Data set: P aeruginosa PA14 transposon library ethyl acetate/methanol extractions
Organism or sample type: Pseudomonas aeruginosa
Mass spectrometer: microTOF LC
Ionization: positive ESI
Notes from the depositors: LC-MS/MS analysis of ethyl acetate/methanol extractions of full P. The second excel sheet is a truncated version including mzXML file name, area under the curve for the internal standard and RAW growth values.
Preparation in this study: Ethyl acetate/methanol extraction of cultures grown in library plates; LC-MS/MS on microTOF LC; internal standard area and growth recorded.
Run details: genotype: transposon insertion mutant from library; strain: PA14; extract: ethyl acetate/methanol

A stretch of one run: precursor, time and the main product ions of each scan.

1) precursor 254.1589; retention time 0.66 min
195.1138 999
194.1306 340
234.9491 278
167.1167 252
125.0716 194
98.0624 186
196.1138 154
254.1552 140
168.1202 104
150.0859 70
185.0928 70
208.9338 70
97.0731 68
139.9954 66
198.9220 60
226.0674 60
120.0801 58
166.1321 52
145.0555 46
197.1191 42
220.1078 42

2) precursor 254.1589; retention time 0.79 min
195.1117 999
167.1171 272
125.0687 198
234.9503 195
196.1169 114
122.0955 79
194.1234 66
98.0616 65
216.9389 60
198.9217 41
149.1057 38
154.0732 36
126.0732 35
220.1075 35
230.0425 35
200.9225 34
219.9940 31
197.1188 30
212.1388 30
79.0576 27
245.0618 27
179.9261 25
193.0809 25
180.9374 23

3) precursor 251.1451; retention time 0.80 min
195.1134 999
167.1183 359
234.9451 159
98.0616 148
110.0724 115
80.0468 100
122.0929 100
153.0605 92
224.1640 92
138.0637 89
155.1193 85
125.0688 81
234.1208 81
235.9580 78
154.0764 52

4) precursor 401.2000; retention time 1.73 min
302.1317 999
155.0826 221
205.0802 150
70.0674 90
284.1234 81
197.1254 73
146.0625 64
169.1353 59
90.0523 53
289.1089 49
127.0885 42
174.1254 39
320.0805 39
128.0876 38
170.0368 36
141.1362 35
318.8729 34
148.0567 33
173.0924 33
206.0837 33
293.1001 33
373.1588 31
72.0785 30
303.1368 30
166.0953 27
245.1115 25
354.8938 25

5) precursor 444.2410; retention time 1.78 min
215.1376 999
230.1123 629
184.1063 410
140.0686 253
185.0923 251
216.1380 200
202.1195 149
70.0637 119
212.1030 98
244.1223 89
347.9395 87
214.0780 83
112.0525 79
169.1237 79
179.0379 79
155.0715 77
206.9205 77
232.1158 77
400.2161 77
224.1542 72
292.1334 72
173.1307 68
167.0825 66
168.0643 66
186.0910 66
409.2049 66
188.0701 64
227.1031 64
269.1342 64
327.1783 64
120.0798 62
282.1498 62
381.0309 62
129.0733 57
157.1740 57
256.0553 57

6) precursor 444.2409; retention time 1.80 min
215.1390 999
230.1131 462
140.0723 288
184.1093 195
244.1280 192
185.0904 173
212.1040 150
202.1169 144
157.0925 142
213.0884 104
217.0822 96
141.0743 91
227.0964 74
198.0896 72
267.1303 66
169.1320 62
181.1010 61
188.0673 59
199.0961 58
326.1439 56
173.1210 54
210.0866 54
215.2284 54
231.0993 54
300.1809 54
266.0999 53
412.1501 53
139.0916 51
194.1144 51
228.1418 51
167.0873 50
186.0998 50
318.1221 50
83.0568 48
169.0574 48
232.1062 48

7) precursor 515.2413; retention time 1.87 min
302.1348 999
186.1241 351
303.1402 174
284.1234 140
127.0856 116
244.1278 109
141.1018 104
155.0823 103
169.1025 99
214.1140 99
205.0795 79
129.1058 71
148.0626 58
304.1371 58
179.1147 53
156.0900 52
171.0690 49
252.1266 48
242.0810 45
312.1526 44
398.2167 44
238.0873 43
204.0922 39
159.0736 38
86.0929 36
144.0818 36
358.1795 36
400.2799 36
232.0965 35
241.0767 35
295.0348 35
152.1015 34
230.1197 32
256.1337 32
114.1075 31
327.1323 31

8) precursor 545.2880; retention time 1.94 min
230.1130 999
215.1397 924
216.1382 320
316.1864 248
331.1589 219
213.0881 192
119.0801 185
199.1091 155
171.1084 150
332.1484 131
231.1204 130
74.0617 111
287.1370 101
298.1786 100
313.1558 79
195.0777 77
264.1356 77
203.1130 75
202.1138 74
451.1280 69
317.1817 66
270.1207 65
229.1384 64
411.1219 62
434.1992 59
169.1362 53
157.1002 52
214.0786 52
250.1270 52
361.9540 52
153.1018 51
141.0608 49
181.0962 49
198.0869 49
293.0353 49
309.6870 49

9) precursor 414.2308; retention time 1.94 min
244.1312 999
147.0770 589
213.1248 167
130.0473 165
245.1384 134
143.1139 108
70.0625 94
86.1031 85
199.1019 71
227.1013 70
171.1400 67
155.0798 59
136.0715 55
302.1457 55
238.1446 53
193.0949 49
294.1602 49
215.1217 47
148.0571 46
159.0821 46
387.2032 44
157.0626 42
198.1280 41
212.1218 41
247.1120 41
371.6713 41
285.1134 39
289.1096 38
187.1626 36
199.1828 36
327.1244 36
365.1017 36
221.0924 35
246.1365 35
273.0811 33
214.1210 32

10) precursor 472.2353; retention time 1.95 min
208.1072 999
209.0913 686
454.2311 550
183.1095 367
181.0983 360
180.1138 303
229.1212 296
355.1627 277
84.0464 251
338.1313 157
230.1141 141
102.0562 117
184.1204 117
211.1115 117
344.1938 117
199.1132 113
191.0788 103
70.0639 96
455.2351 89
210.0935 85
436.2254 80
337.1546 78
83.0588 75
255.1421 71
87.0538 70
86.0931 68
182.0972 68
456.2328 68
207.0985 64
243.1104 64
153.1018 63
201.1126 63
278.1392 63
356.1619 63
359.6536 61
228.1038 59

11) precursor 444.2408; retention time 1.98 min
244.1260 999
147.0761 560
231.0974 547
230.1095 333
86.0950 208
229.1227 199
187.1452 189
233.0701 183
213.1115 179
174.1287 144
333.0859 144
185.1564 138
201.0899 135
173.1325 131
172.0714 122
185.0930 122
202.1264 122
70.0693 118
197.1283 118
83.0570 112
129.0999 106
184.0971 106
245.1322 106
331.1576 106
205.1097 102
165.1360 99
212.0747 99
308.0896 99
377.1230 96
401.1744 93
284.0429 90
169.1360 86
227.0943 86
304.1596 86
437.1182 86
120.0732 83

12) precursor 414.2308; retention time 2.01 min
213.1241 999
244.1282 705
147.0728 261
214.1201 206
70.0639 197
245.1324 164
116.0703 136
86.0951 117
215.1288 97
155.0699 95
120.0803 92
148.0757 84
117.0750 82
234.1313 82
219.1124 76
229.1475 76
171.1560 74
247.0823 70
300.0495 70
255.1322 68
266.1112 68
396.2109 68
240.0889 66
143.1123 64
201.1219 64
286.1263 60
298.1701 60
340.8788 58
290.1513 55
312.1938 53
330.1725 53
140.0031 51
205.0824 51
243.1474 51
145.0633 49
180.0891 49

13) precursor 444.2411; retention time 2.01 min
244.1291 999
147.0755 390
173.1273 213
227.0981 124
245.1287 92
201.1219 78
263.1043 66
86.0956 65
197.1217 58
230.1191 49
203.0882 45
328.1603 43
368.1166 42
102.0528 41
246.1213 41
359.4244 38
70.0662 37
157.1347 37
283.1010 37
247.1023 36
268.8738 36
169.1409 35
183.0695 35
245.0603 35
260.1557 35
310.1362 35
137.0773 34
308.1301 33
130.0650 32
185.1625 32
235.1174 32
375.1575 32
266.1064 31
391.2277 31
111.0713 30
281.1774 30

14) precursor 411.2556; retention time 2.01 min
213.1239 999
171.1490 157
214.1285 108
244.1277 78
70.0682 68
116.0672 61
136.0717 58
110.0727 57
72.0823 51
197.1255 49
172.1551 42
147.0768 40
218.0420 38
294.1658 36
236.0957 33
84.0416 31
323.0306 31
185.1054 29
198.1319 29
130.0504 27
245.1224 27
266.1216 27
352.1266 27
155.0880 26
156.1136 26
276.0281 26
199.1488 25
390.0812 25
117.0727 24
184.0799 24
336.0942 24
181.0999 23
215.0779 23
268.1636 23
317.1349 23
173.0343 23

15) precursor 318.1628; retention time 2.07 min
300.1697 999
227.1187 302
255.1169 296
147.1101 214
244.1642 206
153.1012 199
301.1696 183
130.0668 166
217.1273 142
84.0824 137
125.0719 137
120.0765 88
245.1660 88
262.0539 86
129.1048 85
181.0910 83
164.0927 80
131.0845 76
156.1054 74
253.1301 73
165.0970 69
101.1083 67
227.0268 67
158.0678 62
102.0945 60
115.0219 60
216.0415 60
169.0661 59
116.0701 57
176.1080 57
189.1472 57
194.0438 55
213.0632 55
314.9362 55
285.0918 54
307.0677 54

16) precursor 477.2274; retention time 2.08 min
229.1494 999
168.0640 478
230.1574 458
151.0624 355
237.1197 292
214.0541 249
378.1393 246
150.0556 206
312.1909 179
157.0994 163
249.0865 159
366.2108 149
221.0960 133
217.1391 123
233.1274 123
281.0702 123
263.0523 116
138.0864 113
280.1306 113
116.0727 110
141.0608 110
159.0740 110
191.0807 106
181.0949 103
247.1120 103
364.1887 103
246.1210 100
281.8722 100
332.1324 100
73.0450 93
132.0990 93
147.1124 93
226.1537 93
340.1726 93
128.0663 90
70.0585 86

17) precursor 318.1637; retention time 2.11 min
300.1695 999
227.1173 271
153.0983 199
120.0801 177
84.0814 156
255.1102 148
70.0656 133
244.1616 133
199.1199 122
301.1715 116
181.0988 105
135.0896 92
125.0675 88
147.1118 87
209.1289 60
218.1235 60
203.1233 59
254.1220 53
217.1310 51
129.0999 50
278.1329 48
130.0720 45
102.0635 42
282.1507 42
233.0303 41
123.0882 40
176.0912 40
209.0353 39
103.0558 38
126.0878 36
148.1115 36
246.1249 36
151.1277 35
209.8563 35
228.1047 35
201.1347 33

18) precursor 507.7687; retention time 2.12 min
217.1155 999
314.1701 451
363.1793 412
474.2108 364
199.1144 356
345.1721 316
110.0714 308
191.0794 284
266.1244 252
218.1201 248
475.2062 236
249.1016 232
167.1077 220
215.1112 220
208.1056 212
446.2090 196
70.0665 180
181.0912 176
247.1293 164
337.1862 164
473.2182 160
213.1231 156
233.1179 156
258.2003 156
344.1851 156
207.1137 152
328.6894 152
212.1525 148
159.1223 144
272.1380 144
336.1774 144
116.0702 140
138.0191 140
198.1318 140
301.1576 140
459.2195 140

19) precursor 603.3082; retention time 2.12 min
244.1283 999
197.1261 358
169.1335 220
147.0732 153
407.1899 125
245.1317 113
504.2439 74
233.1303 72
261.1277 71
603.3083 47
326.1670 41
360.2069 40
136.0763 38
408.1969 38
246.1385 29
227.1122 27
72.0871 25
199.1050 25
342.1743 25
463.1344 23
299.1115 22
314.1606 22
390.1422 22
409.1933 22
442.7197 22
170.1333 21
210.0965 21
395.1456 21
349.2973 20
141.0079 20
442.2371 20
307.2131 19
311.1696 19
329.1040 19
345.1758 19
126.0618 19

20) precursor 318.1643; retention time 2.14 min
300.1712 999
227.1203 449
244.1629 438
147.1120 371
153.1005 319
125.0712 297
301.1683 240
181.0933 213
84.0803 166
130.0845 166
283.1352 156
70.0639 125
113.0685 107
255.1132 98
129.1017 95
203.1095 95
209.1279 93
310.1585 93
160.0696 89
282.1645 87
217.1336 85
284.1350 82
135.0932 77
270.1533 70
254.1313 66
211.0400 65
233.0985 63
245.1466 62
150.0907 60
128.1024 58
159.1063 58
178.0845 58
281.1193 58
180.1147 57
107.0840 54
131.0700 54

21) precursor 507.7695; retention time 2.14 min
217.1173 999
314.1732 686
363.1749 448
474.2134 353
345.1621 321
266.1274 300
181.1013 289
446.2127 278
191.0834 272
110.0709 262
346.1498 262
473.2225 262
235.1156 256
155.0932 218
327.1544 187
70.0645 183
315.1770 160
209.0887 157
246.1213 149
218.1251 146
339.2058 133
267.1182 132
475.2147 127
328.1779 122
213.1224 121
238.1236 114
223.1205 108
476.2688 105
199.1184 103
300.1457 103
183.1470 102
226.1195 97
477.2691 94
180.1141 84
252.1375 81
277.1304 79

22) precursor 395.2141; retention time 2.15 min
266.1266 999
155.0910 733
110.0729 573
345.1640 270
267.1262 220
249.1033 206
199.1082 202
217.1214 180
248.1072 134
86.0991 123
120.0775 123
209.0907 116
339.2001 114
226.1205 110
322.1778 105
276.1732 103
219.1162 99
334.1804 99
70.0660 94
224.0926 94
363.1792 94
183.1503 90
221.0999 86
131.0408 83
235.1152 83
250.0870 83
160.0849 81
203.1154 79
373.0492 77
83.0571 75
101.0700 75
166.0690 75
187.1104 72
272.1131 72
148.0805 70
186.1264 70

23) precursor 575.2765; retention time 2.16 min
217.1324 999
428.2151 695
331.1571 577
245.1234 500
234.1104 347
226.1207 281
429.2110 281
244.1267 218
198.1304 175
215.1330 161
216.0947 138
230.1129 129
186.1200 123
137.0772 115
392.6914 112
381.6671 109
169.1077 106
363.1801 106
195.1165 103
306.6772 103
328.1487 103
420.2005 103
323.1624 100
231.1113 98
317.1689 98
316.1480 95
332.1475 95
120.0802 92
171.0778 92
263.1456 92
353.0601 92
500.5840 92
547.1258 92
243.1304 89
248.1353 89
435.2146 89

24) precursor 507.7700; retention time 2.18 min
217.1170 999
314.1701 603
266.1237 352
474.2086 309
110.0728 266
363.1765 262
346.1555 254
345.1680 247
191.0789 215
208.1063 197
237.1189 183
235.1149 172
491.2346 165
155.0935 143
218.1199 139
473.2212 130
328.6903 101
181.0961 93
195.1091 91
70.0671 86
300.1435 85
315.1722 80
475.2138 77
342.1889 75
296.1577 73
327.1563 72
446.2150 72
476.2521 72
347.1510 70
318.1548 68
226.1185 67
448.2597 63
351.1913 62
267.1266 60
101.0697 57
246.1208 55

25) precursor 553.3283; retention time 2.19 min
244.1291 999
211.1452 141
245.1288 130
183.1483 92
212.1060 88
147.0720 70
229.1487 66
130.0504 59
310.2099 50
230.1144 50
343.1892 46
327.1622 46
292.2067 45
70.0687 42
167.0830 37
217.1174 36
227.0946 35
328.2294 31
223.0684 29
115.0904 27
315.8534 27
480.2165 27
235.0704 25
353.6831 25
187.2412 25
263.1146 25
98.0934 24
264.1288 24
240.0986 23
260.1864 23
553.3361 23
128.1024 22
261.1229 21
282.2150 21
309.1193 21
325.2108 21

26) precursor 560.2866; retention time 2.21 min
231.0995 999
217.1169 909
203.1019 346
245.1161 182
218.1218 169
183.1469 128
168.0565 113
213.0818 92
263.1454 85
141.1062 83
229.1254 83
184.0883 81
198.0842 79
185.0842 77
295.1419 77
439.2526 77
169.0909 75
207.1686 75
72.0841 73
244.1258 73
298.1420 71
357.7702 71
475.2479 66
204.1160 62
212.1060 62
215.1448 60
251.1362 60
139.0994 58
350.1995 58
131.9983 56
270.1606 56
316.1590 56
456.3008 56
116.0702 54
157.1025 54
309.2160 54

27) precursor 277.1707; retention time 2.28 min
169.1316 999
183.1486 942
211.1447 760
70.0656 435
244.1252 376
86.0967 306
147.0795 291
84.0425 232
264.2115 222
71.0707 211
184.1507 196
130.0511 171
212.1436 160
137.0658 144
131.0553 131
197.1229 114
181.1324 108
194.1321 108
72.0841 99
84.0825 91
115.0877 91
265.2094 91
98.0584 80
126.0502 80
227.1033 80
253.9422 80
102.0527 76
125.9544 76
170.1321 76
180.1060 76
101.0724 74
123.0669 74
151.1208 74
134.0936 72
235.1171 72
236.1935 72

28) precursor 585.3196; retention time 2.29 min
472.2378 999
226.1204 986
355.1646 600
473.2443 451
357.1694 443
198.1234 379
585.3237 377
468.2467 322
118.0845 296
375.1880 294
211.1465 283
258.1097 253
455.2178 245
240.0981 230
229.1212 226
183.1439 213
321.1928 187
244.1303 183
339.1999 181
70.0625 173
84.0457 155
227.1203 149
230.1188 141
101.0699 136
241.0800 128
440.2458 121
340.1519 115
469.2448 107
356.1635 102
553.3304 102
115.0861 100
344.1762 98
129.0741 96
184.1489 96
582.2466 96
126.0595 92

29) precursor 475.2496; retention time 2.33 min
197.1274 999
233.1271 807
261.1230 782
279.1324 500
136.0754 303
169.1363 204
262.1283 204
376.1861 131
98.0554 129
234.1240 121
215.1195 103
119.0486 98
198.1254 98
406.2070 98
229.1542 96
323.1561 96
360.1861 91
226.1441 88
335.1711 88
70.0668 83
238.1468 83
258.1031 76
307.1123 76
445.1636 76
115.0834 73
116.0701 73
155.1195 73
200.1915 73
266.1212 73
374.0836 73
189.1296 71
195.0751 71
339.2327 71
235.0877 68
280.1407 68
372.2612 68

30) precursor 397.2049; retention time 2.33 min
229.1534 999
266.1256 209
230.1553 110
110.0704 95
155.0869 94
143.1169 92
183.1428 90
352.1500 90
70.0638 85
267.1260 81
165.0703 70
72.0732 68
345.1873 67
238.8063 63
210.0131 59
250.0745 59
113.0684 58
359.1339 58
150.0492 56
157.1344 56
245.1120 56
268.0797 56
169.0660 54
188.0705 54
240.1379 54
281.1877 54
204.0064 52
235.1072 52
249.0999 50
296.1896 50
325.0381 50
332.1788 50
111.0711 49
255.1013 47
328.1540 47
177.0905 45

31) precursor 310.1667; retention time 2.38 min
244.1665 999
147.1128 285
120.0793 255
70.0655 228
104.0548 174
226.1599 166
209.1279 141
300.1623 132
130.0859 122
217.1301 122
84.0781 103
245.1553 78
218.1294 66
135.0845 63
201.1075 63
93.0775 60
129.0963 59
301.1655 57
166.0793 52
173.0426 52
121.0811 51
227.1615 51
260.1761 50
143.0665 48
153.0940 48
199.1470 48
204.0794 48
158.0628 46
167.1077 46
243.1086 45
263.1466 45
129.9995 42
150.0649 42
152.0626 42
175.0861 42
289.1422 42

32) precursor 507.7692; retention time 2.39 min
217.1196 999
314.1706 506
346.1521 489
474.2084 481
328.1697 472
213.1207 401
227.1180 372
327.1523 372
180.1133 368
255.1140 351
237.1153 297
235.1158 293
345.1718 259
181.0980 238
183.1516 226
203.0956 222
315.1685 222
218.1196 217
363.1821 217
266.1215 201
272.1358 201
491.2232 201
300.1588 196
476.2673 192
229.1448 188
285.1243 188
291.0421 188
328.6836 188
226.1155 184
245.0953 180
473.2209 171
334.2502 167
156.0817 163
115.0903 159
280.1414 159
254.1194 155

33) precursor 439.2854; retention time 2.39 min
211.1440 999
183.1466 657
229.1527 542
326.2078 344
213.1296 123
225.1007 88
184.1523 86
70.0692 82
86.0958 79
429.2115 79
227.0962 75
244.1702 75
114.0874 73
212.1357 73
116.0680 71
253.1506 71
266.1007 71
327.2203 71
138.0565 66
197.0566 66
183.9847 64
394.2339 64
250.1172 62
410.1609 62
164.1138 60
233.0887 60
235.1017 60
324.2230 60
336.1173 60
408.2784 60
157.1426 57
214.1254 57
215.1339 57
217.1392 57
328.2063 55
378.1758 55

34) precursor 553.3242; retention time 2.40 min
230.1135 999
229.1529 380
211.1438 209
183.1447 155
244.1325 145
440.2564 137
195.0800 134
245.1206 129
212.1007 124
267.1334 116
231.1190 110
184.1054 108
86.0947 105
326.1664 87
72.0841 82
213.0945 74
442.2639 71
329.1723 63
335.6501 61
309.1462 60
498.2193 58
363.1801 57
417.1875 57
236.2425 55
70.0668 53
98.0581 53
186.1177 53
196.0736 53
266.1215 53
115.0903 52
246.1312 52
459.1922 52
187.1191 50
436.9182 50
501.2686 50
112.0946 49

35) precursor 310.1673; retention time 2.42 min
244.1675 999
120.0806 398
147.1125 386
217.1344 353
70.0662 231
226.1582 186
300.1754 168
130.0855 166
129.1031 121
245.1631 103
84.0813 95
104.0523 94
227.1315 73
121.0858 60
148.1069 60
103.0523 58
246.1628 55
282.1555 55
201.1086 44
158.1031 43
218.1380 42
132.0938 40
199.1203 39
249.1207 36
257.1217 35
86.0578 33
297.1530 33
219.9854 32
255.1183 32
302.2178 31
308.0522 31
62.0091 29
163.0949 29
134.9885 28
181.1024 28
263.1549 28

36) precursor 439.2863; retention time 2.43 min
183.1501 999
229.1576 726
211.1423 688
326.2058 587
327.2104 192
86.0933 149
212.1416 144
230.1596 132
116.0718 129
197.1644 120
252.1378 115
244.1341 108
70.0654 103
244.0261 96
107.0644 89
254.0950 86
98.0557 84
193.0068 84
162.1196 81
143.0515 79
214.1350 79
127.0947 74
281.0602 74
153.0548 72
276.9823 72
342.1396 72
315.1406 69
177.1249 67
184.1534 67
285.1248 67
182.0535 65
295.0800 65
223.0877 62
147.0818 60
215.1249 60
233.0988 60

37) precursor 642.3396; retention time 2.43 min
472.2375 999
355.1602 550
226.1185 517
198.1214 411
227.1199 339
473.2539 241
404.1552 237
330.1648 182
455.2301 169
229.1478 165
230.1168 165
240.0891 165
550.2321 161
620.7303 152
340.1382 140
192.1135 135
484.5010 135
202.0814 131
245.1127 131
298.1378 131
513.2371 131
70.0640 127
393.1848 127
525.2684 127
261.1027 123
268.1683 123
370.1549 123
503.1264 123
509.2356 123
515.2079 123
183.1214 119
294.1391 119
251.1570 114
254.1255 114
312.1623 114
375.1826 114

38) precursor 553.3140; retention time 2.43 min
229.1544 999
212.1032 625
211.1391 338
230.1181 309
325.1865 278
343.1989 268
244.1337 254
440.2643 228
309.1473 199
326.2036 180
167.0833 153
213.1068 153
423.2248 149
307.1747 134
199.1815 129
183.1490 125
264.1371 117
267.1315 117
239.1321 108
389.0626 108
458.1282 101
102.0529 98
181.0915 96
184.1473 96
324.1776 91
207.0590 86
248.1870 86
448.7494 84
476.7037 84
130.0578 81
126.0549 79
195.0845 77
70.0694 74
208.1060 74
261.1336 74
168.0817 72

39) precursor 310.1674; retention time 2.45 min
244.1653 999
217.1338 447
120.0815 392
147.1114 344
130.0869 310
300.1693 260
70.0656 234
84.0799 182
226.1553 160
129.1018 129
245.1587 115
218.1384 76
227.1436 73
181.0988 68
121.0880 51
153.1009 51
116.0718 47
148.1114 47
112.0743 44
158.1028 42
209.1293 41
201.1093 41
246.1587 40
104.0515 37
125.0690 35
126.0546 34
101.1047 31
199.1379 30
239.1315 27
135.0919 27
182.1047 27
255.1163 26
177.1415 25
83.0454 23
211.0583 23
301.2318 23

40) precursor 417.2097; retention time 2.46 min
155.0811 999
127.0875 463
120.0823 111
302.1467 94
216.1205 85
263.1430 72
156.0778 64
244.1670 64
70.0659 58
274.1516 54
215.1277 53
211.1417 50
217.1350 49
116.0686 44
202.1040 41
138.0565 40
294.0947 39
273.1021 38
285.0488 36
177.1075 35
256.9167 35
304.1817 34
347.9998 34
226.1825 33
159.1223 32
224.0117 32
185.1016 31
316.9756 31
254.0234 30
149.1138 29
346.0762 29
369.1320 29
71.0704 28
184.1057 28
169.0744 27
189.1000 27
